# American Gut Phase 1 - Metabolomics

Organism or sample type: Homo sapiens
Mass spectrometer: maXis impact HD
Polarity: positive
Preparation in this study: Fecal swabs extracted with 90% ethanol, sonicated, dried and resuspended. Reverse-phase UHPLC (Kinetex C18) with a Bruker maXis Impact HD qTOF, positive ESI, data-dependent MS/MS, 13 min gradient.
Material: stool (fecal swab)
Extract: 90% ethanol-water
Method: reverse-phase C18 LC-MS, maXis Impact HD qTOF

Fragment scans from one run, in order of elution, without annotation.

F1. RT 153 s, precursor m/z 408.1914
-----
408.1919	100
351.1896	3
350.1858	10
349.1813	52
-----

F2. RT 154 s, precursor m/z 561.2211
-----
559.2459	12
559.2115	14
559.1763	8
541.1759	8
508.0299	7
502.2075	7
482.2620	40
481.2604	100
450.6780	7
448.1093	6
442.9648	7
432.6830	6
420.7024	7
406.1834	7
367.0997	7
305.1490	6
293.0165	6
286.1310	6
273.1666	7
271.0292	10
196.0489	7
130.1010	6
-----

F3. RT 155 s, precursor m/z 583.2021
-----
583.2014	100
581.2885	6
581.2268	7
581.1763	6
580.3099	6
580.2469	9
580.1874	6
566.2245	5
558.0044	6
481.2768	7
463.2498	17
414.2488	5
388.1455	5
337.1522	6
301.0514	5
283.1121	5
282.1452	6
271.1074	6
256.1534	5
189.0602	6
184.0654	5
180.1051	5
-----

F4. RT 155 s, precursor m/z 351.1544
-----
351.1557	89
349.1905	22
349.1138	11
333.1826	11
305.1500	22
291.0870	11
290.1508	18
249.0883	16
235.1066	13
232.0597	26
231.0731	32
230.0824	14
205.0851	13
203.0812	16
190.1007	15
188.0740	14
185.0703	100
173.0961	12
170.0610	11
159.0935	18
158.0570	21
154.0721	13
-----

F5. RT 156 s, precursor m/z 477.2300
-----
477.2299	100
475.2039	4
475.1642	5
474.2270	5
474.1866	5
441.1631	13
400.0916	4
398.1885	4
351.0441	4
299.0965	6
272.1031	4
233.1338	4
227.0752	4
220.0638	4
211.0696	5
205.0464	8
177.0562	7
166.0555	5
155.0694	5
141.0507	4
116.0711	4
84.0807	10
-----

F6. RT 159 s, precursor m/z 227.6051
-----
225.0638	18
218.0988	9
207.0504	45
205.0908	100
196.0889	10
189.0455	22
183.0793	72
182.0726	14
181.0392	15
180.1034	10
174.0754	7
163.0267	26
161.0642	41
148.0582	13
143.0025	7
139.0509	14
134.0975	8
126.0430	12
121.0995	9
117.0415	8
100.9904	9
89.0590	16
-----

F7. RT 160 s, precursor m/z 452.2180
-----
452.2179	100
450.3455	3
394.2134	13
393.2087	60
-----

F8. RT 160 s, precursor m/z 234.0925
-----
234.0931	100
220.0529	7
215.0822	12
207.0962	8
205.0336	8
191.0667	11
187.1030	8
183.0746	13
180.0351	9
178.9993	12
175.0787	8
174.0682	7
161.0651	12
159.0456	12
146.0382	9
145.0160	9
139.0477	19
138.0226	9
133.0174	7
126.0420	7
122.0608	7
114.0903	8
-----

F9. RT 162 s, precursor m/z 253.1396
-----
253.1400	100
237.0767	10
236.0371	9
230.0725	9
211.1047	9
209.0867	18
207.0692	18
205.0883	8
192.1016	8
191.0716	12
188.0740	8
167.9998	9
164.0407	10
151.1146	9
149.1100	8
149.0602	10
138.0948	8
138.0307	10
132.1081	14
125.1296	10
117.0687	9
86.0646	9
-----

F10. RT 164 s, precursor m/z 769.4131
-----
769.4139	24
460.2846	8
459.2795	49
313.1433	3
312.1418	22
311.1379	100
295.1154	16
294.1118	84
248.1023	3
236.1049	3
235.0970	4
234.0918	19
206.0972	9
205.0961	28
200.0716	5
189.0727	4
188.0692	36
177.1126	4
146.0595	3
133.0841	4
130.0645	39
89.0606	3
-----

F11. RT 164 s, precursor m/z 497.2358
-----
497.2354	77
495.2411	100
437.2375	3
-----

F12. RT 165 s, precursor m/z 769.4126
-----
769.4058	22
460.2823	11
459.2804	48
313.1421	6
312.1419	26
311.1378	100
295.1142	19
294.1118	92
236.1059	3
234.0903	13
222.0919	3
206.0965	4
205.0964	23
200.0675	6
189.0714	3
188.0708	35
177.1113	3
144.0799	2
133.0860	8
131.0692	5
130.0645	32
89.0606	5
-----

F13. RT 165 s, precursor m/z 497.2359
-----
497.2393	17
495.2410	100
437.2369	9
-----

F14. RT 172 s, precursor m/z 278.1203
-----
278.1192	100
261.1188	12
248.1008	6
233.0763	13
219.0140	7
218.0983	6
216.1192	9
213.0881	6
202.0745	6
191.0712	6
183.0775	9
177.0765	6
177.0518	13
175.0681	6
174.0609	6
173.0532	9
171.1270	6
158.9704	6
148.0732	7
146.0374	6
121.0327	6
119.0768	6
-----

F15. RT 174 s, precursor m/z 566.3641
-----
566.3652	6
564.3592	100
549.3376	3
548.3358	16
547.3320	67
309.1920	2
265.1647	3
221.1369	5
177.1115	15
134.0889	3
133.0854	37
131.0692	2
89.0598	36
87.0433	4
-----

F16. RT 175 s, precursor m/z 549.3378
-----
549.3393	6
547.3325	100
503.3064	5
459.2791	3
415.2509	3
397.2438	3
371.2253	3
353.2155	5
327.2007	3
309.1895	7
283.1733	4
265.1637	10
221.1374	18
178.1148	5
177.1112	54
175.0954	5
134.0882	6
133.0853	82
131.0697	4
90.0633	3
89.0596	62
87.0440	5
-----

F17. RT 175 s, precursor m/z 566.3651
-----
566.3643	6
564.3586	100
549.3401	3
548.3359	16
547.3319	71
309.1881	2
265.1637	2
221.1376	5
177.1111	16
133.0853	38
89.0597	37
87.0438	4
-----

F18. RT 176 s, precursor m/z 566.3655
-----
566.3618	5
564.3584	100
549.3400	4
548.3350	16
547.3333	67
503.3074	2
309.1892	3
265.1609	2
221.1382	4
177.1113	16
134.0910	2
133.0853	34
131.0690	2
89.0597	37
87.0444	4
-----

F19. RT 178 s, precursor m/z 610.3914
-----
610.3895	6
608.3851	100
593.3671	3
592.3623	12
591.3578	46
221.1361	3
177.1114	14
134.0891	3
133.0855	37
131.0699	2
89.0597	37
87.0445	4
-----

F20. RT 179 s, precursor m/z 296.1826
-----
277.1369	2
255.1000	3
239.1496	2
221.1443	6
199.1246	5
179.1193	3
178.1184	2
177.1120	34
168.1083	4
164.1027	4
155.0987	22
153.0870	2
146.0931	8
134.0874	4
133.0857	100
124.0792	18
120.0784	4
111.0722	7
102.0674	23
89.0595	99
87.0437	2
80.0549	18
-----

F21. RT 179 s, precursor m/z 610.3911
-----
610.3890	6
608.3854	100
593.3644	3
592.3629	13
591.3588	45
265.1616	2
221.1373	3
177.1113	10
133.0856	34
89.0597	32
87.0438	3
-----

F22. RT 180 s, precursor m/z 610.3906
-----
610.3896	7
608.3860	100
593.3615	3
592.3620	13
591.3594	53
265.1640	2
221.1385	3
177.1107	13
134.0889	2
133.0853	34
131.0689	2
89.0597	38
87.0449	3
-----

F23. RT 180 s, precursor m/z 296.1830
-----
294.2044	8
261.1850	7
256.0432	7
253.0635	7
251.1304	12
243.1436	7
221.1364	14
180.0995	9
177.1097	49
175.0917	7
156.1005	12
155.1002	19
152.1040	7
146.0891	8
139.1342	7
133.0869	89
131.0727	11
124.0806	18
102.0661	22
89.0595	100
87.0456	18
80.0545	28
-----

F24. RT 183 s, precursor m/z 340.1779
-----
340.1782	100
338.6630	1
338.1679	4
337.6716	1
337.1738	1
331.1119	1
329.6917	1
317.1518	1
302.8484	1
297.1161	1
267.1290	1
249.0652	1
246.0921	1
207.0529	1
199.0992	1
180.0965	1
167.0891	1
166.0898	2
144.0783	1
136.0721	1
133.0858	2
89.0583	2
-----

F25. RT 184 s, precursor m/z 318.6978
-----
302.1569	3
301.1528	8
257.1658	5
246.1329	4
221.1384	6
195.1251	2
178.1136	3
177.1113	31
168.1063	3
155.0983	24
146.0933	11
134.0905	3
133.0854	100
131.0690	2
124.0803	21
111.0738	6
107.0667	3
102.0674	21
90.0625	2
89.0596	93
87.0445	4
80.0552	13
-----

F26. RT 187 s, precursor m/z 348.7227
-----
341.2176	7
340.7111	3
340.2096	15
221.1379	28
210.1192	4
199.1230	17
188.1038	8
178.1170	4
177.1101	49
166.0887	14
155.0981	21
146.0940	10
144.0758	13
134.0890	6
133.0856	97
124.0792	15
111.0703	3
102.0672	13
90.0643	5
89.0594	100
87.0459	8
80.0547	20
-----

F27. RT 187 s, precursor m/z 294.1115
-----
294.1119	18
292.1884	3
292.1264	3
276.2054	3
252.1240	3
245.2672	3
203.0907	3
189.0727	20
188.0699	100
173.0925	2
165.0218	3
146.0612	38
145.0834	5
144.0818	15
143.0667	3
125.1088	3
119.0392	3
113.0498	3
107.0487	48
103.0566	3
91.0515	3
86.0952	5
-----

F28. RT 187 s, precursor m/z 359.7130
-----
351.7010	15
351.1974	34
337.1662	27
315.1622	10
277.0946	13
262.1247	11
254.1382	9
251.0828	9
240.1135	18
221.1369	12
210.1153	21
207.0500	14
189.0426	9
188.1025	57
184.0406	7
177.1110	26
166.0899	55
163.0282	9
144.0766	49
133.0850	48
107.0709	8
89.0598	100
-----

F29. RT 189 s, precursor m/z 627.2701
-----
625.3463	3
625.3148	3
625.2748	4
625.2587	3
625.0372	4
624.2673	4
624.0383	14
567.3011	3
509.1481	3
313.1436	3
312.1417	20
311.1374	100
311.0871	4
295.1177	19
294.1108	72
205.0961	5
189.0757	12
188.0700	98
170.0620	3
147.0635	5
146.0594	11
107.0474	5
-----

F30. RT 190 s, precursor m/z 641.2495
-----
641.2577	5
638.2983	4
312.1411	20
311.1379	100
311.1026	3
309.1807	9
295.1121	12
294.1112	80
285.1140	9
281.1135	4
267.1008	6
252.1389	4
225.0921	9
189.0704	10
188.0695	90
184.1017	4
166.0859	4
146.0566	8
144.0782	6
142.0649	3
132.1104	4
107.0479	18
-----

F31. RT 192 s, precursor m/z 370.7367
-----
369.2245	8
340.2114	8
265.1700	11
235.1005	8
221.1362	30
199.1234	19
194.1145	8
188.1064	10
177.1121	72
166.0860	9
155.1004	12
153.0835	7
146.0951	15
144.0778	10
134.0911	9
133.0848	95
131.0670	13
124.0797	25
103.0402	18
102.0684	16
89.0589	100
87.0456	19
-----

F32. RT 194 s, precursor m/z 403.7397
-----
395.7277	13
395.2268	69
384.7388	9
384.2329	16
381.1952	13
265.1660	10
262.1238	8
254.1430	15
232.1271	24
221.1376	21
210.1164	37
207.0533	11
199.1264	14
188.1023	48
177.1111	34
166.0877	40
155.0964	13
151.0385	14
144.0748	32
134.0902	11
133.0850	100
89.0599	78
-----

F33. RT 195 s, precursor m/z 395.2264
-----
393.2755	6
384.2378	6
357.2555	5
273.1307	7
272.1245	41
271.1186	76
243.1501	7
226.1209	12
221.1367	13
212.1059	13
210.1132	10
199.1233	9
188.1028	29
177.1126	46
166.0893	41
155.0992	10
144.0771	22
133.0854	72
124.0779	9
90.0627	7
89.0599	100
87.0455	6
-----

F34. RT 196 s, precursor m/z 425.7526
-----
417.7404	27
417.2428	63
414.7659	14
407.2441	10
406.7508	15
406.2504	11
276.1516	12
265.1666	11
254.1425	40
239.1449	9
232.1314	33
221.1409	12
210.1180	46
188.1021	44
180.1002	37
177.1127	61
166.0908	41
144.0769	60
133.0855	93
116.0718	9
102.0684	11
89.0601	100
-----

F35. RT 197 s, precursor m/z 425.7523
-----
417.7398	21
417.2419	78
406.7487	14
406.2458	13
305.1826	9
283.1787	9
262.1218	8
254.1427	16
233.0677	14
232.1258	25
221.1381	30
210.1140	24
207.0515	9
188.1021	61
180.1000	12
177.1130	35
166.0898	43
144.0748	40
133.0848	91
124.0802	8
89.0597	100
87.0454	8
-----

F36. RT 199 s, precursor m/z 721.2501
-----
344.1207	4
343.1166	17
326.1102	3
325.1067	9
317.1282	3
316.1259	16
315.1220	100
298.1156	7
297.1118	32
256.1041	6
255.1008	41
237.0774	5
223.0746	13
219.0648	4
203.0701	3
195.0793	3
191.0716	2
107.0481	4
-----

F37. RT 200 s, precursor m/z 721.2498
-----
361.1339	3
344.1201	5
343.1166	19
325.1121	5
316.1253	16
315.1223	100
298.1157	4
297.1118	33
269.1176	3
256.1014	6
255.0999	35
237.0754	9
224.0798	3
223.0749	8
219.0659	5
195.0788	3
191.0713	2
188.0467	3
177.0566	2
161.0595	2
107.0478	7
-----

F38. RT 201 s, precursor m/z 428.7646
-----
427.2381	5
426.1913	8
304.1418	4
303.1673	5
301.1169	12
283.1638	6
276.1034	4
239.1373	6
221.1371	10
199.1227	21
177.1110	79
168.1056	10
164.1005	7
155.0990	19
146.0919	6
133.0854	100
124.0806	15
120.0764	7
115.0827	6
102.0687	10
89.0592	69
80.0552	21
-----

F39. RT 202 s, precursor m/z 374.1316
-----
374.1326	9
356.1201	15
355.1187	69
337.1061	10
328.1269	17
327.1227	42
309.1100	10
295.0996	6
286.1151	6
285.1121	13
280.0728	5
267.1018	5
253.0814	4
225.0901	4
220.0625	4
219.0641	44
203.0695	10
191.0697	17
177.0566	7
138.0621	10
137.0592	100
122.0333	4
-----

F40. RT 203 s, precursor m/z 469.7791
-----
468.2260	10
467.1813	10
462.2667	10
461.7690	23
461.2695	53
459.2901	10
417.2370	11
347.1713	8
276.1567	13
254.1411	26
232.1286	32
222.1416	8
221.1377	11
210.1172	32
199.1225	16
188.1028	32
180.1004	10
177.1106	40
166.0890	53
144.0779	23
133.0856	100
89.0592	67
-----

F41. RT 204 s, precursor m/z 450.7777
-----
449.2103	6
448.2372	4
303.1669	5
279.1108	4
266.1803	5
221.1380	23
201.1034	5
199.1252	13
195.1211	4
194.1138	5
193.1351	4
178.1139	5
177.1116	52
155.0995	25
146.0948	15
134.0871	8
133.0845	89
124.0794	12
102.0675	18
89.0599	100
87.0463	7
80.0569	6
-----

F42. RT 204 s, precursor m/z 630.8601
-----
628.3083	12
623.3538	13
622.8473	46
622.3487	40
620.3715	21
619.8591	12
611.8631	16
608.3282	10
437.2311	16
419.2296	11
349.1898	13
343.1654	100
303.1767	11
284.1527	9
269.1259	9
243.1182	11
217.1071	10
180.0997	18
177.1116	29
137.0609	9
133.0867	35
89.0595	45
-----

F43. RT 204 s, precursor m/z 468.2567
-----
466.2687	9
461.2663	20
459.2857	11
358.0999	10
344.1645	9
276.1580	12
239.1190	11
221.1373	8
217.1077	12
210.1168	18
199.1238	13
188.1041	21
177.1097	30
175.0983	14
155.0976	11
144.0793	17
133.0845	62
124.0842	10
103.0409	40
102.0661	11
89.0602	100
87.0423	23
-----

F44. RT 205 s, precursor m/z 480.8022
-----
480.8003	5
479.2472	38
472.2884	10
397.2399	6
265.1641	14
243.1524	6
232.1273	9
221.1378	22
210.1165	10
199.1264	9
188.1037	26
177.1118	59
166.0911	23
155.0969	7
144.0772	16
134.0898	8
133.0853	89
131.0685	10
124.0809	6
102.0671	5
89.0595	100
80.0551	6
-----

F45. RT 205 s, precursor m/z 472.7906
-----
447.0933	6
347.1726	14
265.1642	4
221.1401	16
199.1241	21
182.0883	4
177.1116	57
175.0972	4
168.0786	4
164.1070	4
155.0991	19
146.0931	13
136.0853	3
133.0851	87
124.0780	11
111.0737	4
109.0556	4
102.0680	21
90.0631	4
89.0599	100
87.0435	4
80.0541	9
-----

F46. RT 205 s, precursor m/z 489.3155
-----
487.2555	34
483.7826	36
483.2800	44
481.3010	28
480.7980	23
472.2917	16
345.1414	19
251.0919	58
243.1535	14
232.1310	23
221.1351	20
210.1168	29
207.0649	13
188.1035	34
180.1019	30
177.1112	62
166.0880	26
146.0919	14
144.0775	35
133.0858	85
124.0786	15
89.0602	100
-----

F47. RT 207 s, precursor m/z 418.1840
-----
418.1813	15
416.1947	4
401.1567	34
400.1538	80
312.1428	20
311.1390	89
295.1153	26
294.1120	100
249.1104	6
248.1078	4
237.1082	5
236.1066	36
234.0920	16
206.0961	9
205.0967	9
189.0734	13
188.0704	93
146.0596	19
144.0795	5
130.0654	34
108.0517	4
107.0488	62
-----

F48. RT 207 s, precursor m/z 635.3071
-----
635.3093	33
633.3480	5
512.2365	3
511.2360	4
510.2240	2
469.2593	5
467.2377	3
466.2400	5
345.1736	7
344.1703	44
343.1642	100
283.1681	3
271.1471	4
269.1252	4
239.1474	3
224.1317	3
195.1200	2
180.1017	3
177.1128	5
133.0845	8
89.0592	8
87.0444	3
-----

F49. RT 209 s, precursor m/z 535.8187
-----
535.8145	78
534.2467	8
528.3110	10
527.8087	40
527.3048	82
525.3218	9
524.8241	14
397.2422	9
298.1656	19
276.1553	9
254.1416	28
221.1384	18
210.1162	20
189.0434	8
188.1024	24
180.0979	17
177.1093	40
166.0899	19
155.0985	8
144.0779	22
133.0850	76
89.0596	100
-----

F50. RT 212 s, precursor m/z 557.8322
-----
557.8245	76
555.8620	14
555.3582	21
549.8189	36
549.3187	71
547.3448	28
546.8406	46
415.1504	16
309.1909	13
276.1535	22
254.1429	19
243.1523	12
232.1299	32
221.1384	16
210.1181	31
188.1038	29
180.1007	12
177.1111	39
166.0907	20
144.0773	12
133.0858	100
89.0595	92
-----

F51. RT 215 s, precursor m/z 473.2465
-----
473.2471	19
470.2586	3
348.1619	7
347.1592	39
346.1304	2
345.1785	2
304.1703	7
303.1693	44
181.1043	10
180.1013	100
168.0652	7
124.0750	6
121.0873	2
-----

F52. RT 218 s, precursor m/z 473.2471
-----
473.2460	10
348.1634	7
347.1597	30
304.1705	5
303.1686	20
181.1037	10
180.1017	100
168.0651	8
138.0928	3
124.0757	5
120.0806	3
-----

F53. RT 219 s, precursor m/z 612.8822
-----
612.8874	24
611.3320	58
610.3081	16
593.3295	14
466.2306	12
276.1540	13
265.1656	17
254.1414	12
243.1541	20
232.1304	15
221.1398	31
210.1183	20
199.1255	13
188.1025	22
177.1123	58
166.0887	18
155.0986	15
144.0786	28
134.0889	15
133.0863	85
103.0394	13
89.0594	100
-----

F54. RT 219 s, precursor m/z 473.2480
-----
473.2464	11
470.2621	2
348.1637	7
347.1593	32
304.1733	4
303.1696	24
181.1041	10
180.1012	100
168.0642	4
124.0751	6
121.0923	2
120.0829	2
-----

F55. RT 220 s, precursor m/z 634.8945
-----
634.8972	25
633.3406	67
631.8732	8
626.8785	8
626.3884	8
612.8812	10
508.2065	11
371.2262	8
345.1381	8
298.1660	12
276.1566	17
265.1657	11
243.1498	14
221.1393	20
210.1174	12
199.1236	11
188.1003	20
177.1124	58
166.0882	27
133.0847	100
117.0929	10
89.0591	97
-----

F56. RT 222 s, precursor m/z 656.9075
-----
655.3489	67
655.2976	14
654.3224	18
398.2193	11
397.2469	12
361.7270	12
345.1403	30
276.1554	23
254.1395	15
252.1637	10
221.1440	14
210.1193	28
199.1305	18
180.1001	14
177.1123	66
175.0990	14
166.0925	34
144.0761	20
133.0857	100
117.0890	13
89.0596	60
87.0458	12
-----

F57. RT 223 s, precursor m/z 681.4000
-----
679.4140	11
678.9197	28
678.3694	11
678.3019	10
677.8642	16
320.1761	9
265.1624	23
254.1383	13
243.1512	12
232.1300	35
221.1405	20
188.1039	17
177.1107	73
175.0973	12
144.0773	21
134.0874	13
133.0849	100
117.0898	11
107.0708	10
102.0678	9
89.0599	93
87.0459	14
-----

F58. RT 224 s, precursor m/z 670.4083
-----
668.3019	14
667.9001	18
667.3226	16
477.2223	15
411.1454	14
367.2138	21
363.1581	14
361.1374	14
327.1756	19
306.1854	20
283.1768	15
265.1605	35
243.1530	27
221.1396	45
199.1237	51
180.1013	59
177.1114	88
134.0878	16
133.0867	100
124.0849	25
102.0674	17
89.0588	89
-----

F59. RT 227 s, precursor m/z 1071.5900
-----
595.3382	6
594.3362	34
593.3338	100
592.3207	27
591.3181	65
470.2610	3
469.2543	8
468.2473	13
467.2358	3
466.2348	3
345.1748	9
344.1717	46
343.1650	63
-----

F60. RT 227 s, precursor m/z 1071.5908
-----
596.3372	2
595.3382	5
594.3368	36
593.3335	100
592.3193	23
591.3182	58
470.2611	2
469.2526	7
468.2484	9
467.2429	5
466.2331	4
345.1751	9
344.1702	39
343.1638	52
-----
